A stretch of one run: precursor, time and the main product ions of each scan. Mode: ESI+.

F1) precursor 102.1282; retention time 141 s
102.1291: I = 100 | 60.0472: I = 87 | 60.0829: I = 26 | 58.0662: I = 5 | 74.0965: I = 4

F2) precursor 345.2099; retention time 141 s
345.2096: I = 100 | 328.0810: I = 13 | 262.9803: I = 10 | 285.1674: I = 5 | 328.0168: I = 3 | 104.9927: I = 2 | 229.1032: I = 2 | 56.9664: I = 2 | 327.2029: I = 2 | 98.9836: I = 2

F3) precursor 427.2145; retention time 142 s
427.2121: I = 100 | 324.3250: I = 22 | 307.2278: I = 3 | 385.2061: I = 3 | 367.3144: I = 3 | 345.2079: I = 3 | 410.3274: I = 2 | 326.2034: I = 2 | 262.9815: I = 2 | 386.2189: I = 2

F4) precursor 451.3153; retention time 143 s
451.3118: I = 100 | 391.2470: I = 7 | 391.3212: I = 6 | 433.3475: I = 3 | 391.2554: I = 3 | 391.2108: I = 3 | 377.3040: I = 2 | 433.3255: I = 2 | 419.3529: I = 2 | 331.2283: I = 2

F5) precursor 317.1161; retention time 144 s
299.3177: I = 100 | 317.1130: I = 96 | 256.9645: I = 69 | 300.2638: I = 57 | 258.2518: I = 53 | 274.9717: I = 36 | 257.2649: I = 18 | 256.9730: I = 18 | 149.1285: I = 7 | 135.1142: I = 6

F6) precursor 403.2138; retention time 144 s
403.2138: I = 100 | 321.2100: I = 55 | 339.2211: I = 19 | 384.9461: I = 5 | 343.1971: I = 5 | 244.8751: I = 4 | 362.2363: I = 3 | 345.2118: I = 2

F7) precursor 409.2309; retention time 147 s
327.2250: I = 100 | 409.2282: I = 51

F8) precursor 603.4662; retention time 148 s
321.2083: I = 100 | 603.4625: I = 74 | 339.2195: I = 33

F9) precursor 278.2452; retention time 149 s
149.0221: I = 100 | 205.0850: I = 24 | 278.2447: I = 22

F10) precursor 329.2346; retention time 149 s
329.2323: I = 100 | 98.9834: I = 40 | 174.9901: I = 29 | 252.9960: I = 21 | 176.9912: I = 7 | 312.2892: I = 7 | 251.0012: I = 6 | 253.0123: I = 3 | 80.9728: I = 2 | 311.2986: I = 2

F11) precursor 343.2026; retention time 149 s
302.1446: I = 100 | 343.2020: I = 89 | 163.0752: I = 86 | 301.1432: I = 41 | 240.2380: I = 22 | 259.9999: I = 8 | 233.2234: I = 7 | 107.0839: I = 5 | 326.3125: I = 4

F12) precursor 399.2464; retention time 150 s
380.9489: I = 100 | 399.2500: I = 95 | 338.9678: I = 33 | 240.8765: I = 28 | 299.1624: I = 10 | 185.1287: I = 10 | 175.1106: I = 8 | 227.1425: I = 7 | 381.3109: I = 7 | 199.1558: I = 7

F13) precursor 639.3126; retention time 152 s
639.3112: I = 100 | 583.2482: I = 47 | 527.1852: I = 12 | 582.2452: I = 11 | 526.1823: I = 5 | 394.0897: I = 3 | 337.0229: I = 3 | 525.1802: I = 2 | 338.0259: I = 2 | 395.0895: I = 2

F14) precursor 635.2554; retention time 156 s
494.3946: I = 100 | 465.3427: I = 13 | 133.0853: I = 10 | 525.1597: I = 5

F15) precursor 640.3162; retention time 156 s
640.3145: I = 100 | 584.2490: I = 48 | 583.2485: I = 13 | 528.1877: I = 9 | 527.1847: I = 6 | 339.0279: I = 3 | 395.0928: I = 2

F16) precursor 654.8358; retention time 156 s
638.3099: I = 100 | 582.2476: I = 41 | 637.3058: I = 19 | 581.2426: I = 15 | 526.1838: I = 9 | 525.1803: I = 5

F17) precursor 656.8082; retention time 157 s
637.3045: I = 100 | 640.3126: I = 68 | 581.2428: I = 36 | 639.3111: I = 28 | 656.8082: I = 20 | 584.2519: I = 19 | 638.3087: I = 19 | 582.2457: I = 14 | 583.2468: I = 12 | 654.3297: I = 11

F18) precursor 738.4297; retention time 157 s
738.4254: I = 100 | 102.1278: I = 29 | 637.3033: I = 25 | 659.2856: I = 16 | 581.2413: I = 12 | 102.0905: I = 4 | 660.2893: I = 3 | 736.0667: I = 2 | 525.1780: I = 2

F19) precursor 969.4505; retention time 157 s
969.4475: I = 100 | 659.2867: I = 56 | 643.3118: I = 18 | 660.3001: I = 9 | 651.8039: I = 8 | 661.3133: I = 7 | 651.2974: I = 7 | 242.2802: I = 4 | 927.2367: I = 3 | 909.7431: I = 3

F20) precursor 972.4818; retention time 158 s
637.3053: I = 100 | 654.3322: I = 23 | 972.4840: I = 17 | 638.3098: I = 16 | 581.2422: I = 14 | 655.3383: I = 5

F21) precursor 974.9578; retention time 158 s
637.3054: I = 100 | 659.2872: I = 81 | 974.9588: I = 62 | 581.2414: I = 16 | 638.3084: I = 15 | 654.3338: I = 14 | 660.2904: I = 10

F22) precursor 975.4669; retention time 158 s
637.3052: I = 100 | 975.4614: I = 98 | 659.2884: I = 75 | 638.3083: I = 61 | 660.2921: I = 46 | 581.2427: I = 16 | 654.3316: I = 13 | 639.3141: I = 7 | 661.2929: I = 7 | 655.3348: I = 6

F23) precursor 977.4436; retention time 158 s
659.2874: I = 100 | 977.4377: I = 64 | 660.2906: I = 16

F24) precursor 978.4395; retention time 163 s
978.4403: I = 100 | 660.2910: I = 61 | 659.2880: I = 56 | 661.2933: I = 20 | 659.7876: I = 4 | 662.2925: I = 3

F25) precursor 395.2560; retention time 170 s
395.2548: I = 100 | 321.2086: I = 36 | 335.2251: I = 19 | 339.2215: I = 13 | 378.3329: I = 11 | 353.9455: I = 9 | 195.1221: I = 7 | 377.3416: I = 7 | 196.1274: I = 6 | 378.2606: I = 6

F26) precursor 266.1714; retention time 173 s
266.1707: I = 100 | 150.0252: I = 78 | 149.0223: I = 65 | 248.2437: I = 11 | 165.0020: I = 7 | 206.0902: I = 6 | 121.0263: I = 5 | 231.1540: I = 4 | 183.0139: I = 4 | 122.0302: I = 3

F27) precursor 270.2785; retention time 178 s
270.2784: I = 100 | 228.1947: I = 39 | 175.1462: I = 24 | 193.1590: I = 18 | 211.1682: I = 11 | 95.0884: I = 6 | 99.0819: I = 6 | 119.0867: I = 5 | 253.1513: I = 4 | 83.0871: I = 4

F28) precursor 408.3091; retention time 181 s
250.1771: I = 100 | 408.3079: I = 72 | 221.1744: I = 70 | 266.1717: I = 38 | 362.3024: I = 27 | 406.2917: I = 21 | 81.0196: I = 14 | 206.1510: I = 10 | 178.1196: I = 8 | 220.1663: I = 8

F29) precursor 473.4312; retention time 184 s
88.1120: I = 100 | 473.4300: I = 45 | 88.0782: I = 5

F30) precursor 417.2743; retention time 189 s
417.2738: I = 100 | 335.1245: I = 9 | 381.3057: I = 7 | 399.3244: I = 6 | 382.3433: I = 5 | 400.3502: I = 3 | 88.1137: I = 3 | 357.2608: I = 3 | 356.9541: I = 3 | 121.0990: I = 3

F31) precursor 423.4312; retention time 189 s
423.4302: I = 100 | 406.3591: I = 7 | 323.2239: I = 7 | 406.3951: I = 6 | 350.3376: I = 6 | 140.1409: I = 5 | 58.0695: I = 5 | 382.2301: I = 4 | 375.2174: I = 4 | 363.2128: I = 4

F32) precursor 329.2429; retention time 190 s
329.2420: I = 100 | 98.9836: I = 13 | 174.9912: I = 6 | 252.9966: I = 6 | 176.9874: I = 3 | 251.0008: I = 2 | 312.3136: I = 2 | 312.1581: I = 1 | 297.2400: I = 1 | 57.0342: I = 1

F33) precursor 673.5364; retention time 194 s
329.2430: I = 100 | 673.5325: I = 57 | 367.2812: I = 22 | 389.2666: I = 9

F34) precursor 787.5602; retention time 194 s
787.5621: I = 100 | 443.2672: I = 83 | 727.5405: I = 41 | 309.2108: I = 15 | 653.5059: I = 11 | 383.2476: I = 9 | 635.4938: I = 9 | 401.2580: I = 9 | 327.2193: I = 9 | 695.5109: I = 8

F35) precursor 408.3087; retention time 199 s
250.1768: I = 100 | 221.1743: I = 86 | 408.3073: I = 49 | 362.3011: I = 40 | 266.1718: I = 27 | 81.0195: I = 15 | 220.1663: I = 10 | 206.1510: I = 10 | 178.1194: I = 9 | 294.1667: I = 8

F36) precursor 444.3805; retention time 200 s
444.3795: I = 100 | 59.0625: I = 91 | 427.3724: I = 4

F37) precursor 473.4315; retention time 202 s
88.1124: I = 100 | 473.4295: I = 58 | 413.2667: I = 19 | 432.2577: I = 17 | 371.2428: I = 8 | 353.2340: I = 8 | 455.3339: I = 6 | 391.2358: I = 5 | 59.0612: I = 5

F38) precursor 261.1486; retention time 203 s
98.9751: I = 100 | 99.9782: I = 31 | 140.0002: I = 24 | 160.0371: I = 22 | 158.9963: I = 21 | 159.0335: I = 17 | 201.0653: I = 14 | 141.0053: I = 14 | 178.0470: I = 11 | 220.0594: I = 8

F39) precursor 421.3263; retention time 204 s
421.3283: I = 100 | 169.0246: I = 40 | 338.9659: I = 12 | 113.0002: I = 9 | 256.9982: I = 6 | 275.0099: I = 6 | 356.9801: I = 3 | 256.9635: I = 3 | 326.0482: I = 3 | 355.2552: I = 3

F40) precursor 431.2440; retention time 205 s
431.2435: I = 100 | 349.2416: I = 14 | 312.2975: I = 13 | 367.2545: I = 7 | 372.9588: I = 6 | 311.2914: I = 6 | 414.3230: I = 2 | 413.2263: I = 2 | 396.3143: I = 2 | 395.2895: I = 2

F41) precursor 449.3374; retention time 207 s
449.3434: I = 100 | 59.0616: I = 45

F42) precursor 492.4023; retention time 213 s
102.1278: I = 100 | 475.2959: I = 71 | 363.1715: I = 55 | 492.4044: I = 54 | 419.2351: I = 35 | 251.0470: I = 33 | 307.1076: I = 30 | 475.1841: I = 5

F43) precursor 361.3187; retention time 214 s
361.3141: I = 100 | 240.9858: I = 19 | 301.1397: I = 12 | 164.0791: I = 8 | 302.9805: I = 7 | 301.0400: I = 7 | 163.0735: I = 7 | 258.9956: I = 6 | 300.9510: I = 4 | 185.0783: I = 4

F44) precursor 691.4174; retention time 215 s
413.2651: I = 100 | 691.4136: I = 34 | 301.1395: I = 31

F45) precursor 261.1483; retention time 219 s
98.9753: I = 100 | 99.9786: I = 58 | 160.0339: I = 39 | 159.0315: I = 34 | 201.0216: I = 19 | 141.0038: I = 17 | 158.9967: I = 16 | 140.0017: I = 15 | 159.9967: I = 15 | 201.0635: I = 14

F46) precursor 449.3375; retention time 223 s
59.0616: I = 100

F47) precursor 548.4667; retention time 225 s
270.3146: I = 100 | 548.4645: I = 17

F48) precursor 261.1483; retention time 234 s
98.9757: I = 100 | 160.0353: I = 53 | 140.0040: I = 37 | 159.0329: I = 31 | 158.9960: I = 21 | 99.9783: I = 21 | 141.0050: I = 15 | 116.9881: I = 15 | 158.0101: I = 12 | 201.0640: I = 8

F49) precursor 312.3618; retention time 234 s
312.3623: I = 100 | 267.2685: I = 7 | 295.1915: I = 3 | 149.0208: I = 3 | 91.0540: I = 3 | 205.0862: I = 2 | 240.2402: I = 2 | 57.0731: I = 2 | 210.9267: I = 1 | 295.2087: I = 1

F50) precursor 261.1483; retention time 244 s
98.9753: I = 100 | 158.9967: I = 40 | 159.0327: I = 32 | 139.9997: I = 29 | 99.9801: I = 23 | 159.9971: I = 15 | 54.9875: I = 14 | 201.0595: I = 11 | 141.0036: I = 9 | 141.0342: I = 9

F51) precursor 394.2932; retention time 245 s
149.0235: I = 100 | 151.0280: I = 72 | 150.0265: I = 69 | 394.2982: I = 65 | 152.0316: I = 27 | 169.0393: I = 13 | 282.1656: I = 10 | 195.1221: I = 9 | 377.3272: I = 9 | 281.1652: I = 9

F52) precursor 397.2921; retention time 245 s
397.2925: I = 100 | 173.0419: I = 25 | 155.0307: I = 14 | 285.1673: I = 10 | 151.0347: I = 4 | 303.1703: I = 4 | 303.1830: I = 3 | 337.3035: I = 3 | 216.9498: I = 2 | 379.3174: I = 2

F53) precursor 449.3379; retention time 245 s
59.0625: I = 100 | 449.3374: I = 51

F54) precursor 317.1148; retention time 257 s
256.9630: I = 100 | 317.1150: I = 89 | 214.9525: I = 18 | 274.9726: I = 16 | 98.9752: I = 11 | 128.9536: I = 6 | 258.2427: I = 5 | 179.1399: I = 4 | 154.9318: I = 4

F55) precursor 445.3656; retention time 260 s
445.3653: I = 100 | 428.3723: I = 12 | 341.0166: I = 6 | 325.0290: I = 3 | 311.2919: I = 2 | 429.0885: I = 2 | 59.0631: I = 2 | 240.2394: I = 1 | 385.3079: I = 1 | 163.1416: I = 1

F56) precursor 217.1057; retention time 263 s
217.1036: I = 100 | 98.9755: I = 13 | 157.0160: I = 10 | 71.9533: I = 4 | 83.0487: I = 2

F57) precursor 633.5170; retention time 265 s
633.5172: I = 100 | 531.4472: I = 33 | 559.4777: I = 10 | 545.4637: I = 8 | 615.5042: I = 7 | 502.4428: I = 4 | 375.2965: I = 3 | 517.4312: I = 3 | 431.3613: I = 1 | 362.2979: I = 1

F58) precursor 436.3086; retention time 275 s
436.3091: I = 100 | 376.2886: I = 58 | 149.0223: I = 37 | 391.2819: I = 34 | 394.2991: I = 22 | 374.2665: I = 7 | 279.1551: I = 7 | 167.0314: I = 7 | 375.9305: I = 5 | 419.3227: I = 4

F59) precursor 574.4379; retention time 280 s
574.4386: I = 100 | 102.1275: I = 49 | 473.3162: I = 8 | 279.1612: I = 4 | 284.3337: I = 3 | 205.0828: I = 3 | 417.2574: I = 3 | 361.1841: I = 3 | 149.0224: I = 2

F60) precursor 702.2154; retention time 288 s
284.3307: I = 100 | 702.2134: I = 89 | 371.1009: I = 61 | 355.0688: I = 57 | 429.0885: I = 42 | 445.1191: I = 40 | 341.0164: I = 24 | 223.0632: I = 13 | 281.0504: I = 13 | 667.1766: I = 12

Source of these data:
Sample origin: Homo sapiens
Genotype: non-target control
Strain: Huh7 Lok cell line
Medium: delipidated serum DMEM
Dose: 200 uM
Method: QTOF positive mode
Time: 24 h
Material: cells
Treatment: oleic acid
Dataset: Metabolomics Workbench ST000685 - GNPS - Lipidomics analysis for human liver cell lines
